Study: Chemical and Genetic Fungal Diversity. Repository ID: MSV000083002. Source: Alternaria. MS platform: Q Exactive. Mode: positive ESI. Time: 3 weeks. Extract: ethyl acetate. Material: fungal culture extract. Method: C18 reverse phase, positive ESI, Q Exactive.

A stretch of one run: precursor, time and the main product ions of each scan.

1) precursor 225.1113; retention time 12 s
57.070[43]
67.054[43]
69.070[64]
81.070[79]
83.085[51]
93.070[46]
95.085[100]
97.101[43]
109.101[58]
123.044[62]
135.044[44]
165.090[46]
189.163[62]
225.109[90]

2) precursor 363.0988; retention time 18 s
161.040[5]
175.056[5]
205.055[7]
219.035[5]
223.066[37]
241.076[6]
265.087[100]
266.089[10]
283.098[8]
363.098[13]

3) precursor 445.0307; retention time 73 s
110.060[19]
134.060[53]
194.961[24]
222.991[31]
224.000[100]
241.001[16]
242.010[19]
267.990[16]
272.024[35]
273.031[37]
296.023[53]
297.030[64]
314.033[22]
315.041[30]

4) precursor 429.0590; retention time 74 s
56.965[30]
184.028[10]
208.027[39]
214.107[7]
226.038[100]
227.042[6]
244.048[10]
252.017[5]

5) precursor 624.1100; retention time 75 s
56.965[10]
208.028[38]
226.038[100]
244.049[10]
304.115[9]
341.079[19]
359.088[7]

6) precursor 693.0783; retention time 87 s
252.900[5]
260.817[4]
357.036[100]
358.040[20]
359.033[75]
360.035[5]

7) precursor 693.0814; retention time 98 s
357.037[100]
358.040[22]
359.034[85]
360.036[4]

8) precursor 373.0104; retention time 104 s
66.895[6]
86.096[9]
90.976[7]
101.059[7]
107.052[6]
147.065[11]
228.122[13]
297.978[7]
309.719[6]
373.010[100]

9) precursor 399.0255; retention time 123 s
263.000[19]
278.995[6]
290.994[100]
309.004[44]
314.011[8]
316.973[45]
334.984[42]
335.984[4]
352.995[5]
358.000[26]

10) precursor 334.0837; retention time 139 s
158.974[8]
176.984[5]
252.030[6]
270.041[69]
271.044[5]
288.052[82]
289.055[6]
293.057[100]
294.062[10]
311.068[27]
334.085[9]

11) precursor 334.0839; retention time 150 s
121.064[9]
158.974[11]
176.984[6]
252.030[8]
270.042[77]
288.052[92]
289.058[6]
293.057[100]
294.061[7]
311.068[26]
334.084[9]

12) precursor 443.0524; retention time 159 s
289.014[12]
290.994[13]
309.004[12]
317.009[20]
333.004[14]
342.988[14]
351.015[16]
360.999[36]
379.009[38]
397.020[28]
402.026[100]
403.028[13]
420.036[31]
443.051[13]

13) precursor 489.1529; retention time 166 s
138.022[4]
156.033[7]
236.059[21]
238.074[28]
254.069[73]
255.073[4]
256.086[5]
264.053[13]
282.064[100]
283.066[7]
300.075[36]
305.080[9]
489.153[9]

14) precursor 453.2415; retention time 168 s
151.072[60]
163.072[11]
165.088[57]
195.098[100]
196.102[4]
197.114[5]
227.124[26]
271.151[7]

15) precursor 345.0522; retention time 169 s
220.989[7]
222.968[12]
240.979[5]
244.989[5]
263.000[53]
264.001[4]
281.010[100]
282.013[9]
299.020[8]
304.026[16]
322.036[8]

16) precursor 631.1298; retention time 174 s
102.091[5]
247.028[26]
265.038[100]
266.041[4]
273.043[7]
283.048[43]
288.054[7]
291.053[17]
309.064[7]
349.059[12]
455.101[12]
481.115[5]

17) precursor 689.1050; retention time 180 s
213.123[4]
279.060[47]
305.038[4]
323.049[38]
367.039[100]
368.042[9]

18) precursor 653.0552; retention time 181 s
277.015[24]
289.015[67]
305.009[73]
307.024[27]
323.020[34]
330.989[61]
348.999[55]
488.053[33]
503.077[67]
514.031[28]
521.088[30]
547.062[67]
609.064[23]
653.051[100]

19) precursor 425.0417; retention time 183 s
271.003[6]
289.015[100]
290.018[10]
307.025[39]
312.031[20]
314.994[13]
333.004[8]
342.989[5]
360.999[11]
379.010[13]
384.015[44]
385.018[7]
402.026[15]
425.046[7]

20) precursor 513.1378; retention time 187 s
191.070[13]
195.098[4]
219.065[8]
235.033[13]
235.059[12]
243.065[5]
261.075[15]
279.023[4]
279.085[100]
280.089[9]

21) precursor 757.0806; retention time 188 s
235.059[20]
247.976[7]
248.984[19]
262.999[32]
276.978[18]
281.009[16]
393.041[28]
411.050[6]
420.028[100]
421.031[14]
435.051[69]
436.053[10]
453.062[75]
454.064[12]

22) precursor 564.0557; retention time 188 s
217.049[5]
247.976[9]
248.984[16]
262.999[33]
276.979[18]
281.010[19]
393.041[25]
411.051[6]
420.028[100]
421.031[13]
435.051[62]
436.055[9]
453.062[51]
454.066[6]

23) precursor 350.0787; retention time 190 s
211.963[18]
225.979[6]
229.974[5]
250.015[8]
268.026[100]
269.030[7]
286.036[52]
291.042[6]
304.047[10]
309.052[56]
310.056[5]
327.063[16]
350.079[8]

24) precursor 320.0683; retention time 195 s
158.973[9]
163.072[8]
238.015[8]
256.026[83]
257.028[5]
259.096[8]
274.037[87]
275.039[6]
279.042[100]
280.045[9]
285.075[36]
297.052[22]
303.085[5]
320.068[6]

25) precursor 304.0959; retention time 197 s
113.059[26]
213.054[5]
217.049[5]
219.065[22]
240.053[14]
243.064[16]
245.044[11]
258.064[100]
259.064[8]
260.089[13]
261.075[10]
276.075[27]
281.080[10]
287.054[23]

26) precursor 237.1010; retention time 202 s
191.070[21]
192.073[100]
193.075[15]
218.089[10]
237.101[33]

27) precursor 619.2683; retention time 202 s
86.096[12]
158.025[4]
191.070[5]
235.096[32]
236.099[4]
286.106[4]
321.129[23]
337.159[100]
385.181[5]
457.204[45]
462.069[4]
534.057[6]

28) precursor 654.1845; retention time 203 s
345.015[5]
360.039[5]
377.041[8]
378.049[78]
379.052[8]
420.096[100]
421.099[12]

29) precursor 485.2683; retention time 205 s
112.050[21]
151.072[57]
163.072[70]
165.088[52]
180.076[30]
183.099[23]
195.098[62]
198.087[100]
207.098[21]
209.114[20]
227.124[23]
239.124[67]
357.163[22]
389.189[17]

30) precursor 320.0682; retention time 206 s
158.974[8]
163.072[20]
181.083[7]
225.109[10]
238.015[7]
243.065[8]
256.026[69]
261.075[13]
274.037[72]
279.042[100]
280.045[9]
297.052[22]
301.034[14]
320.068[15]

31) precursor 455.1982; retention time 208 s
165.088[2]
187.057[1]
195.099[2]
196.098[1]
217.085[1]
263.137[1]
291.130[1]
314.123[1]
315.133[7]
427.204[22]
428.208[3]
438.156[2]
455.198[100]

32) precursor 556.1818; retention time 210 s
215.070[4]
217.085[42]
233.080[8]
243.064[23]
261.075[100]
262.078[8]
474.125[4]
476.141[4]
483.105[5]
484.109[8]
501.117[8]
502.120[12]
519.127[6]
520.130[10]

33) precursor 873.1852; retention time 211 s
273.042[11]
291.053[47]
309.064[100]
317.032[10]
327.074[15]
335.043[42]
353.053[35]
471.110[13]
489.121[17]
507.131[12]
533.110[24]
551.121[63]
552.124[10]
595.110[60]

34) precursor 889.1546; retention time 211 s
217.085[15]
289.015[17]
290.022[60]
291.026[15]
307.025[15]
333.004[15]
505.092[18]
523.103[42]
531.072[46]
536.075[34]
537.078[16]
549.083[100]
550.086[17]
567.091[18]

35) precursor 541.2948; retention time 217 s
151.072[30]
163.072[31]
165.088[83]
177.088[18]
195.098[100]
207.098[21]
227.124[7]
239.124[33]
271.151[8]
283.150[11]
289.161[6]
315.177[6]
392.122[5]

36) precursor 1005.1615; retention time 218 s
273.042[14]
291.053[100]
309.064[57]
317.032[11]
327.074[29]
335.043[35]
353.053[25]
489.120[10]
507.131[20]
525.142[24]
551.121[17]
595.110[24]
639.099[22]
683.088[27]

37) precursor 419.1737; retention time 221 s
177.088[5]
207.098[3]
300.031[4]
319.045[3]
344.021[3]
345.016[3]
356.112[3]
362.037[5]
362.104[36]
363.111[14]
378.049[26]
401.043[4]
401.194[17]
419.171[100]

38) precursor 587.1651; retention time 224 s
170.048[25]
171.056[100]
267.131[6]
281.092[9]
299.103[53]
301.118[22]
569.154[4]
587.165[49]

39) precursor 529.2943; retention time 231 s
151.072[15]
153.088[13]
163.072[32]
165.088[74]
177.088[87]
183.099[15]
195.098[93]
207.098[100]
223.130[27]
225.109[17]
239.124[38]
253.140[20]
283.151[49]
433.216[16]

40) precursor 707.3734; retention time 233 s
247.166[29]
387.213[100]
388.216[14]

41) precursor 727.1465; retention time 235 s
215.070[16]
229.085[17]
257.080[100]
275.091[45]
287.069[48]
293.101[16]
315.064[39]
316.071[40]
317.079[16]
343.040[12]
371.036[37]
399.031[30]
417.041[16]
435.052[49]

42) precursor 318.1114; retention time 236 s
254.069[14]
272.080[100]
273.083[6]
290.090[25]
295.095[12]

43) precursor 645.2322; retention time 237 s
336.003[18]
345.015[7]
374.055[5]
392.065[100]
393.068[10]
448.127[81]
449.131[10]

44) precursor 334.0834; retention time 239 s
158.973[9]
252.030[7]
270.042[69]
271.044[5]
288.052[74]
289.055[5]
293.057[100]
294.060[8]
311.068[24]
334.084[10]

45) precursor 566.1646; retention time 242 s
191.070[16]
217.085[12]
219.065[18]
243.083[13]
261.075[20]
281.080[12]
287.072[16]
399.122[17]
443.111[46]
461.122[100]
462.125[17]
503.133[41]
531.088[24]
549.141[25]

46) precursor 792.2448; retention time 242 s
198.112[82]
321.075[47]
456.120[40]
469.126[24]
471.101[39]
472.112[37]
479.111[88]
482.098[73]
487.138[25]
489.117[61]
497.122[36]
515.132[58]
531.127[25]
559.122[100]

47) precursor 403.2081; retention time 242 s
86.096[8]
151.039[4]
200.091[3]
263.161[68]
264.165[6]
301.033[4]
358.128[19]
386.122[7]
403.208[100]

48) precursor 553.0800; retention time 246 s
84.974[14]
125.060[7]
151.039[20]
195.011[7]
209.026[40]
221.044[8]
237.021[100]
238.024[6]
265.016[77]
266.021[7]
267.032[11]
271.060[9]
288.062[22]
289.070[33]

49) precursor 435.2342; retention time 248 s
58.065[4]
247.166[4]
261.182[4]
305.172[4]
335.033[3]
375.213[3]
391.097[10]
403.210[4]
417.226[66]
418.229[10]
435.237[100]

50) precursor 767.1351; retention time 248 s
102.001[16]
231.065[100]
247.060[17]
259.060[84]
275.056[10]
289.071[32]
301.050[10]
319.026[18]
326.066[9]
342.042[9]
345.042[28]
372.070[19]
378.063[10]
479.074[15]

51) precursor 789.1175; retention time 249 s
153.027[6]
167.042[7]
298.044[10]
299.052[29]
310.043[11]
368.073[30]
400.045[47]
456.078[11]
469.084[100]
470.087[14]
501.056[47]
502.061[15]
503.071[12]
789.117[41]

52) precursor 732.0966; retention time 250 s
299.052[28]
310.044[15]
313.013[11]
341.008[9]
368.073[100]
369.076[11]
399.055[6]
400.045[49]
401.048[6]
412.063[23]
444.035[23]
446.050[17]
534.130[15]
732.097[29]

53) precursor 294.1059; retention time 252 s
127.039[11]
201.091[8]
211.075[5]
213.091[6]
229.086[25]
230.089[7]
231.101[6]
239.070[8]
257.080[100]
258.084[29]
275.087[33]
276.094[8]

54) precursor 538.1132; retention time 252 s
178.083[40]
208.040[34]
209.048[20]
252.066[5]
293.041[6]
310.044[29]
311.051[35]
425.016[5]
478.092[4]
496.102[100]
497.105[15]
538.112[15]

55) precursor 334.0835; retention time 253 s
158.973[9]
176.984[4]
252.030[7]
270.042[66]
271.043[4]
272.091[27]
288.052[69]
289.055[5]
293.057[100]
294.060[8]
300.086[9]
311.068[20]
334.083[16]

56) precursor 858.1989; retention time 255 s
178.083[34]
208.040[30]
209.047[13]
310.044[24]
311.052[30]
494.123[5]
496.102[100]
497.106[13]
538.113[62]
539.118[8]

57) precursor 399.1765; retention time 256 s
163.036[3]
177.052[1]
241.119[2]
245.151[6]
259.130[24]
260.133[2]
337.159[2]
381.164[2]
399.174[100]

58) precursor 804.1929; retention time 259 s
198.112[7]
287.054[5]
288.062[17]
289.070[100]
290.073[10]
303.031[11]
319.026[22]
321.042[11]

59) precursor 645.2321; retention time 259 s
336.003[15]
345.015[6]
374.055[5]
392.065[97]
393.068[10]
448.128[100]
449.130[14]

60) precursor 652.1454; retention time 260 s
269.063[4]
271.060[6]
275.035[6]
286.075[9]
287.051[5]
287.071[17]
288.062[24]
289.070[100]
290.073[8]
303.031[18]
315.065[7]
319.026[24]
321.042[18]
529.129[8]

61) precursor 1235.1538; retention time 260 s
293.041[6]
297.017[7]
309.036[33]
310.044[100]
311.051[39]
313.013[10]
337.013[5]
341.008[8]
355.023[14]
611.059[6]
629.070[72]
630.073[10]

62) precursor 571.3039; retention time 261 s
151.072[4]
163.072[21]
165.088[20]
177.088[88]
195.098[27]
207.098[100]
208.102[5]
225.109[12]
239.124[14]
253.140[8]
269.135[10]
283.151[56]
301.161[19]
315.177[4]

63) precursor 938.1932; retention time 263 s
175.075[40]
191.070[42]
195.028[13]
203.070[68]
219.065[80]
247.059[86]
313.070[48]
326.047[39]
344.057[89]
347.090[17]
362.068[100]
365.101[18]
541.112[33]
559.121[46]

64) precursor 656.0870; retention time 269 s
279.014[10]
287.054[22]
288.062[58]
289.070[40]
304.989[4]
317.011[4]
318.018[100]
319.025[24]
332.988[5]
350.998[38]
352.003[5]
615.110[6]

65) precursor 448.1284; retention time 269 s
259.060[26]
278.982[5]
333.027[11]
336.003[24]
345.016[11]
350.055[5]
374.055[6]
392.065[100]
393.068[14]
448.129[51]

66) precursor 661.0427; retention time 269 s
213.123[5]
310.044[100]
311.048[12]
313.013[28]
341.008[13]
343.024[27]

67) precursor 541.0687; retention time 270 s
177.088[18]
207.098[20]
235.060[94]
273.075[12]
294.049[12]
337.067[21]
341.066[15]
362.117[45]
463.111[29]
497.125[12]
513.117[16]
522.118[28]
523.110[25]
541.062[100]

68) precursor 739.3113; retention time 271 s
243.083[16]
251.036[19]
259.077[20]
261.093[12]
267.031[39]
293.083[100]
362.117[14]
375.088[36]
383.129[14]
393.098[33]
401.140[33]
419.150[70]
420.153[11]
739.312[47]

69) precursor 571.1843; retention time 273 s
267.031[11]
307.013[57]
310.064[12]
335.008[33]
356.069[35]
363.075[14]
374.080[39]
375.086[13]
391.070[100]
392.076[32]
431.138[48]
432.095[9]
432.144[12]
571.185[64]

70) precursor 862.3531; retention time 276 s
336.003[14]
345.015[5]
374.055[4]
392.065[100]
393.068[11]
448.128[95]
449.131[13]

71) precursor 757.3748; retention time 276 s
203.104[5]
343.150[19]
401.193[4]
437.215[100]
438.217[16]

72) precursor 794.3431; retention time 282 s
228.059[13]
230.075[33]
258.069[48]
307.013[26]
335.007[16]
336.003[13]
370.121[28]
391.070[47]
392.067[95]
393.070[10]
400.131[10]
448.128[66]
597.237[100]
598.240[22]

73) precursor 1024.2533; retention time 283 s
392.065[17]
448.128[13]
493.080[8]
631.050[8]
809.136[100]
810.139[23]
827.147[9]

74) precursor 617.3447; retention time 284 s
116.070[9]
163.072[14]
165.088[62]
177.088[89]
195.098[84]
207.098[100]
239.124[14]
253.140[11]
283.151[53]
301.161[16]
310.042[10]
342.132[18]
419.175[37]
420.178[53]

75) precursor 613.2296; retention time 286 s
274.064[39]
276.080[43]
294.090[32]
307.013[49]
335.008[28]
391.070[66]
392.076[24]
398.116[38]
416.127[100]
417.131[15]
445.068[14]
460.235[16]
473.184[78]
613.230[49]

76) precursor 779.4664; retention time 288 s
247.166[39]
401.228[100]
402.232[14]

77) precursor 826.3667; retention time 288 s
336.003[7]
376.083[5]
378.098[5]
392.065[56]
393.068[6]
406.093[76]
407.096[10]
448.128[46]
449.131[8]
539.195[10]
570.213[100]
571.216[23]
629.262[18]
630.265[5]

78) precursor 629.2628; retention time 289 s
177.088[7]
207.098[5]
293.084[4]
374.068[4]
376.084[10]
378.098[11]
406.093[100]
407.096[10]
433.116[5]
476.208[11]
539.196[7]
570.213[78]
571.216[14]
629.263[6]

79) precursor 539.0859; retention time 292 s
235.096[3]
360.999[3]
362.007[4]
378.002[10]
379.009[5]
413.019[4]
427.007[5]
440.005[3]
465.012[4]
482.015[6]
483.023[56]
484.026[7]
539.086[100]

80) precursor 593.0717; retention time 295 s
243.064[4]
249.021[12]
271.059[5]
275.035[4]
276.041[4]
288.062[42]
289.070[100]
290.073[7]
305.010[23]
306.017[5]
307.025[6]
319.026[5]
575.060[4]

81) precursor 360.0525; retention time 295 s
87.042[5]
109.099[4]
123.042[5]
145.099[4]
187.148[5]
274.070[11]
342.042[100]
343.045[12]
360.053[46]

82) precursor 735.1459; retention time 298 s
231.047[44]
259.042[100]
270.075[98]
271.083[58]
274.052[17]
276.068[72]
285.021[22]
302.047[48]
427.058[27]
445.068[66]
446.073[14]
591.114[38]
624.092[12]
642.104[15]

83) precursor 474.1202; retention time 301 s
86.096[19]
156.101[12]
186.058[22]
188.073[15]
244.072[17]
245.080[16]
270.051[53]
271.059[100]
286.028[16]
287.033[14]
288.063[11]
289.070[26]
315.031[12]
456.109[15]

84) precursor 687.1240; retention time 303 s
255.065[4]
259.042[11]
283.059[6]
507.130[17]
508.137[4]
525.086[11]
539.102[5]
540.110[18]
541.115[5]
566.088[9]
568.104[100]
569.107[21]
586.114[11]
594.083[8]

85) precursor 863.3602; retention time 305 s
336.003[15]
345.015[5]
392.065[100]
393.068[12]
394.042[4]
425.127[5]
448.128[91]
449.131[13]
469.153[11]
576.226[9]
604.221[13]
622.231[14]
666.258[13]

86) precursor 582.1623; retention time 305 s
219.065[5]
243.064[42]
244.068[8]
271.059[17]
272.066[9]
273.075[4]
455.112[5]
470.098[4]
483.106[5]
485.121[100]
486.126[15]
501.117[6]
529.111[61]
530.115[10]

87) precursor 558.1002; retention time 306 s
243.065[18]
273.075[12]
307.059[13]
351.012[16]
413.100[17]
437.061[12]
441.095[72]
451.078[32]
469.089[53]
497.085[100]
498.089[18]
539.113[81]
540.116[34]
541.070[53]

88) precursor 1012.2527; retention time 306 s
392.065[51]
448.127[42]
522.083[10]
563.085[15]
681.162[12]
723.055[13]
753.146[58]
754.149[14]
771.157[18]
779.125[100]
780.128[27]
797.136[52]
798.138[14]
815.147[14]

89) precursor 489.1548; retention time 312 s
278.982[4]
336.003[22]
345.015[10]
350.055[4]
374.055[6]
392.065[100]
393.068[12]
448.127[70]
449.131[11]

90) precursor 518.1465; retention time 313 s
186.058[5]
272.067[7]
273.075[100]
274.078[8]
315.085[29]
458.126[11]

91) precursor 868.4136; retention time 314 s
336.003[10]
392.065[77]
393.068[10]
448.128[100]
449.131[17]
